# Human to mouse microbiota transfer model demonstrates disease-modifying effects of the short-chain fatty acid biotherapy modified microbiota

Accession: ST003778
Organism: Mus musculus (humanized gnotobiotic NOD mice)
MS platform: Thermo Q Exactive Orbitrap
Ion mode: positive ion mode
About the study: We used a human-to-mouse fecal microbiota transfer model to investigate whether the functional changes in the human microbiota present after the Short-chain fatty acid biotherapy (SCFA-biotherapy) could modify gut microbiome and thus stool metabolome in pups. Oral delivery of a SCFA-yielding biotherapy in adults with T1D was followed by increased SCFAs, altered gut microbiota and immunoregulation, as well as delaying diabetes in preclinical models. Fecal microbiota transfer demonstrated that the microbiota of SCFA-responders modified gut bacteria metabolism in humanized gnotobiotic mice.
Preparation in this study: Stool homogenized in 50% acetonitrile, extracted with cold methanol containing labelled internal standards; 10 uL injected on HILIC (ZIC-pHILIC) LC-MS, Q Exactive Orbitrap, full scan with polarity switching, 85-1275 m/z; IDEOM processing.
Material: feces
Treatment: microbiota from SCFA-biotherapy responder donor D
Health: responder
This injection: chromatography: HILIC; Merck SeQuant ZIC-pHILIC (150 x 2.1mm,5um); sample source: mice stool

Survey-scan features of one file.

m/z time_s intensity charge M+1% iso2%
359.238 1002 9.6e5 - - -
132.102 1004 2.4e6 - - -
202.634 1005 4.6e6 - - -
344.182 1005 2.3e6 - - -
359.168 1008 1.7e6 1 21 -
96.928 1008 1.2e6 - - -
194.878 1008 9.8e5 - - -
160.902 1009 4.4e6 - - -
257.090 1009 4.4e6 1 9 -
247.105 1009 2.0e6 - - -
310.177 1009 1.9e6 - - -
279.207 1009 1.1e6 - - -
285.097 1011 9.8e5 - - -
522.204 1012 3.4e6 - - -
279.138 1012 3.3e6 1 17 -
160.134 1012 1.1e6 - - -
347.229 1013 2.7e6 1 20 -
205.119 1013 1.4e6 - - -
304.115 1013 1.0e6 - - -
448.205 1014 2.9e6 1 25 -
546.204 1014 1.7e6 - - -
252.048 1014 1.0e6 - - -
437.241 1015 2.6e6 1 26 -
191.140 1015 1.0e6 - - -
204.135 1019 2.8e6 - - -
346.084 1019 1.3e6 - - -
308.128 1020 2.4e6 - - -
366.140 1020 2.1e6 - - -
386.178 1020 1.3e6 - - -
262.152 1021 3.1e6 - - -
277.191 1021 1.3e6 1 25 -
275.161 1021 1.2e6 - - -
265.130 1021 2.5e6 - - -
563.230 1021 2.1e6 - - -
279.156 1021 1.9e6 1 12 -
190.119 1022 1.6e6 - - -
287.101 1022 1.6e6 - - -
420.197 1022 1.2e6 - - -
233.151 1023 1.2e6 - - -
235.129 1024 9.7e5 - - -
